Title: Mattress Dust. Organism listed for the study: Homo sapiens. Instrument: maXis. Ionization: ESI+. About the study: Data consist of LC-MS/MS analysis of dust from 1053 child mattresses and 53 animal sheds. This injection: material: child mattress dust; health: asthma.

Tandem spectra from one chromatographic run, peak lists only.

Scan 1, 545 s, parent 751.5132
751.5171 100
751.6242 4

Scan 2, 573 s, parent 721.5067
721.5045 100

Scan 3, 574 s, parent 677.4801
283.2694 7
677.4817 100

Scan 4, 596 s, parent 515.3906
258.1673 3
515.3903 100

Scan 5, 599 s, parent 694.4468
144.0751 6
166.0872 6
177.1110 7
333.1850 8
377.2120 5
691.4929 36
692.5000 24
694.4456 100

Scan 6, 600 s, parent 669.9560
133.0882 47
134.0870 31
144.0765 68
166.0875 100
177.1125 45
188.1049 40
210.1162 36
254.1424 45
377.2151 51
421.2474 36

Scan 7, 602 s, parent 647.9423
133.0854 100
144.0757 48
166.0913 35
177.1112 75
188.1031 72
221.1351 49
333.1844 42
377.2119 58
421.2402 31
455.3314 31
613.3389 41

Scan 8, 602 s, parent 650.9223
133.0871 4
166.0903 5
177.1138 7
188.1023 4
333.1860 5
647.4658 20
648.4715 20
650.9209 100

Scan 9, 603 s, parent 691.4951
691.4944 100

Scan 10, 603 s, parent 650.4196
133.0875 8
144.0760 4
377.2147 5
647.4692 100
648.4716 78
650.4198 52

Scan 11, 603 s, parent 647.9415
133.0866 50
144.0778 100
177.1140 50
646.3971 51

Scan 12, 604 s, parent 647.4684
166.0906 2
647.4691 100
